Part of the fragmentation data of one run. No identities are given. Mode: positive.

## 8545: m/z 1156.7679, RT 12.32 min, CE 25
peak_mz	Rel. Int.
1156.7667	999
994.7144	108

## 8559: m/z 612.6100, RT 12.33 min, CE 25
peak_mz	Rel. Int.
264.2680	999
612.6070	159

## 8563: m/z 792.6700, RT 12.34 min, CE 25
peak_mz	Rel. Int.
264.2680	999
184.0730	366
792.6747	181
252.2682	107
612.6066	104
282.2785	83
630.6168	61

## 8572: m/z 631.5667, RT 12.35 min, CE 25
peak_mz	Rel. Int.
264.2681	999
265.2715	755
282.2787	163
283.2822	127
252.2682	109
613.6100	83
253.2717	70
341.3046	58
95.0858	56

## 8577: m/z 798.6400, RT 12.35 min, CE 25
peak_mz	Rel. Int.
184.0729	999
798.6371	76

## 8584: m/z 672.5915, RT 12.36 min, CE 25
peak_mz	Rel. Int.
672.5883	999
133.0853	72
214.0820	65
89.0598	55
109.1007	50
264.2687	45
294.2272	40
306.2744	38
105.0702	35
160.1263	35
468.5457	33

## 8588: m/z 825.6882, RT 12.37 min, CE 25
peak_mz	Rel. Int.
184.0729	999
185.0764	49
86.0968	40

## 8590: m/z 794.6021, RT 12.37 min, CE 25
peak_mz	Rel. Int.
735.5286	999
794.5969	701
146.9816	650
184.0731	413
86.0968	233
264.2682	176
307.2991	156
611.5365	145
653.5474	123
265.2724	117
589.5546	108
164.0080	86
95.0858	48
81.0704	47
83.0860	40

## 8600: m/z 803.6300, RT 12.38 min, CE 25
peak_mz	Rel. Int.
184.0729	999
185.0765	140
803.6365	70

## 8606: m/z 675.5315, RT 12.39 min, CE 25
peak_mz	Rel. Int.
675.5303	999
184.0729	38
216.0662	8
311.2550	5

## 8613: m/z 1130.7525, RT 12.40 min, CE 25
peak_mz	Rel. Int.
1130.7504	999
968.6979	108

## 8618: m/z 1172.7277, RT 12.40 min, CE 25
peak_mz	Rel. Int.
423.0799	999
969.7030	849
279.0379	667
652.4078	515
261.0275	490
1010.6848	476
321.0472	192
490.3556	164

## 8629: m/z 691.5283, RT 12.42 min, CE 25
peak_mz	Rel. Int.
691.5255	999
184.0731	49
351.2283	36
341.3037	26
407.2549	21
185.0764	7
81.0703	6

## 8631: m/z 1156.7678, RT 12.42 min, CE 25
peak_mz	Rel. Int.
1156.7672	999
994.7137	95

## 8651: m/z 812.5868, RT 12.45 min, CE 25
peak_mz	Rel. Int.
184.0729	999
753.5181	195
812.5929	135
162.9554	115
86.0968	84

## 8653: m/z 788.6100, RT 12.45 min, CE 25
peak_mz	Rel. Int.
184.0729	999
788.6136	60

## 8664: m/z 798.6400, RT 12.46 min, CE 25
peak_mz	Rel. Int.
184.0729	999
798.6329	87
739.5508	47
86.0968	44

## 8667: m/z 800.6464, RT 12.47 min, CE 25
peak_mz	Rel. Int.
184.0729	999
800.6512	55
185.0765	47

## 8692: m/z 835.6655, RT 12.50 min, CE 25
peak_mz	Rel. Int.
652.5989	999
776.5907	784
835.6584	563
86.0968	164
146.9815	143
184.0730	121

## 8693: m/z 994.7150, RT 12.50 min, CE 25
peak_mz	Rel. Int.
994.7136	999
184.0731	47
832.6602	15
796.6130	11
858.5839	9
737.5408	8

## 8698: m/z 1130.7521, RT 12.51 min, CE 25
peak_mz	Rel. Int.
1130.7509	999
968.6982	97

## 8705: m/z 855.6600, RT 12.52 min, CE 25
peak_mz	Rel. Int.
184.0729	999
185.0764	117
855.6710	73
86.0967	42

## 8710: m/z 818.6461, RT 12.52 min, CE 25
peak_mz	Rel. Int.
818.6454	999
184.0730	51
633.5777	5

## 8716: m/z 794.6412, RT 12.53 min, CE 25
peak_mz	Rel. Int.
184.0729	999
735.5282	235
146.9815	146
86.0968	83

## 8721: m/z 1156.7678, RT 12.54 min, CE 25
peak_mz	Rel. Int.
1156.7665	999
994.7142	96

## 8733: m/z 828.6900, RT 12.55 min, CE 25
peak_mz	Rel. Int.
184.0729	999
648.6275	189
666.6375	68
185.0765	51
282.2786	47
300.2892	41

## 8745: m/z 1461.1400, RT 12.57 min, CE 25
peak_mz	Rel. Int.
339.2887	999
392.2915	375
340.2923	343
367.3200	223
393.2949	122
589.5544	103
590.5581	91
364.2604	87
368.3235	86
307.2989	65
95.0857	45

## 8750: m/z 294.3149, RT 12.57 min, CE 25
peak_mz	Rel. Int.
294.3148	999
84.0811	13
277.2146	9

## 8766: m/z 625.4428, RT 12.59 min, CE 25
peak_mz	Rel. Int.
625.4417	999
485.2847	8

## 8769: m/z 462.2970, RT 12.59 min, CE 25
peak_mz	Rel. Int.
155.0095	999
462.2969	953
265.2523	523
308.2944	320
419.2523	312
339.2887	194
229.2128	149
128.1054	147

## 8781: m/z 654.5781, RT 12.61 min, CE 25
peak_mz	Rel. Int.
654.5776	999

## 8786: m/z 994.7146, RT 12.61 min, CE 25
peak_mz	Rel. Int.
994.7131	999
184.0730	8
832.6587	8

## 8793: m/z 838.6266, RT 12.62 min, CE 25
peak_mz	Rel. Int.
838.6363	999
184.0730	979
146.9815	963
779.5755	879
655.5674	809
86.0968	369
633.5797	305
654.6065	207
653.6062	137
778.6010	113
162.9554	65

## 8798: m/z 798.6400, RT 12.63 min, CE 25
peak_mz	Rel. Int.
184.0729	999
798.6371	61
657.5803	56

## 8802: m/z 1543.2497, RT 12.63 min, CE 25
peak_mz	Rel. Int.
184.0729	999
813.6830	77

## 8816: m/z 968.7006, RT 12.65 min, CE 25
peak_mz	Rel. Int.
968.6984	999
184.0735	11
806.6497	8

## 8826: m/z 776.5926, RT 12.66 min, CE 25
peak_mz	Rel. Int.
652.5986	999
184.0728	810
776.5903	575
185.0764	155
146.9815	121
186.0773	45

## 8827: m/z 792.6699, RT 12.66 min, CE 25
peak_mz	Rel. Int.
184.0729	999
264.2680	999
792.6680	242
185.0765	206
252.2680	115
612.6068	90
282.2786	80
186.0775	80
630.6170	59
162.9552	52

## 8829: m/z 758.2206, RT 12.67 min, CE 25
peak_mz	Rel. Int.
299.0610	999
184.0730	804
359.0278	476
415.0353	248
239.0945	245
355.0690	217
429.0878	206
149.0447	175
167.0552	167
503.1049	144
281.0509	138
225.0425	134
344.9756	96
221.0838	96
341.0173	80
285.0092	63
91.0577	48

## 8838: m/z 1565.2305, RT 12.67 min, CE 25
peak_mz	Rel. Int.
835.6642	999
776.5911	858
652.5989	690
184.0729	296
86.0967	122
146.9813	56

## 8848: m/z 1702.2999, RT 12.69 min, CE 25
peak_mz	Rel. Int.
264.2680	999
339.2889	812
630.6170	680
392.2914	300
954.7242	259
184.0730	239
612.6066	167
282.2783	127
589.5539	98
252.2685	81
367.3205	78
307.2981	68
776.5897	55
104.1073	53
600.6080	47
652.5964	44
604.6014	42
86.0966	41
364.2604	41
835.6596	40

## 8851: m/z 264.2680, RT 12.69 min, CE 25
peak_mz	Rel. Int.
264.2679	999
82.0657	15

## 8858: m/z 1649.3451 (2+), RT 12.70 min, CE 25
peak_mz	Rel. Int.
835.6643	999
836.6675	946
776.5911	764
777.5945	642
652.5992	440
653.6025	326
86.0968	166
1649.3427	147
198.0886	64
184.0729	43

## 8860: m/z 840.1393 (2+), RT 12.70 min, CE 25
peak_mz	Rel. Int.
184.0729	999
525.3339	245
104.1071	133
525.8362	125
780.5889	100
211.0327	81
146.9815	74
86.0968	69
656.5706	63
438.0604	62
628.3647	55
516.8316	54
406.2186	47

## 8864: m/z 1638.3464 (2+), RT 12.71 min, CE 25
peak_mz	Rel. Int.
184.0730	999
198.0887	156
1638.3356	146
104.1072	140
86.0968	125
835.6646	117
825.1689	91
776.5914	90
825.6616	82
1232.0068	82
1231.5104	80
836.6669	77
824.6636	71
777.5952	59
813.6834	53
185.0765	53
652.5999	48
630.6167	43

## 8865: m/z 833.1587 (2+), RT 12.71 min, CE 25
peak_mz	Rel. Int.
184.0730	999
833.1575	995
975.6215	384
612.6064	344
630.6171	277
803.6212	246
976.6260	208
86.0968	182
803.1202	176
517.8516	144
613.6099	141
631.6202	124
804.1221	79
518.3529	78
792.5557	74
390.3718	49
264.2681	47
185.0764	47
104.1073	45

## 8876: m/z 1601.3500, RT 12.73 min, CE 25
peak_mz	Rel. Int.
184.0727	999
185.0764	58

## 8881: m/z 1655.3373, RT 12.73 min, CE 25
peak_mz	Rel. Int.
184.0728	999
842.6614	86
813.6825	47

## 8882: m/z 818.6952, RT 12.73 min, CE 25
peak_mz	Rel. Int.
184.0729	999
185.0765	241
186.0775	108

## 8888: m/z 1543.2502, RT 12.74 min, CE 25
peak_mz	Rel. Int.
184.0729	999
813.6832	51

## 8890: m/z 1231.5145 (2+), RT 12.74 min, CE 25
peak_mz	Rel. Int.
184.0730	999
1231.5085	450
835.6636	227
825.1693	224
104.1072	220
86.0967	218
776.5886	190
836.6704	155
652.5960	144
777.5949	126
824.6663	115
630.6166	107
916.7030	100
959.6451	90
825.6653	84
612.6094	81
198.0886	79
653.5980	70
751.5766	66
960.6395	59
813.6784	58
916.1990	54
750.5731	54
631.6204	45
809.6464	44
837.6744	43
185.0769	41

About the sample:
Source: Homo sapiens
Acquired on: ABI Sciex 6600 TripleTOF
Genotype: wild type
Strain: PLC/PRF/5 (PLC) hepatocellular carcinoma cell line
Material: Cultured cells
Run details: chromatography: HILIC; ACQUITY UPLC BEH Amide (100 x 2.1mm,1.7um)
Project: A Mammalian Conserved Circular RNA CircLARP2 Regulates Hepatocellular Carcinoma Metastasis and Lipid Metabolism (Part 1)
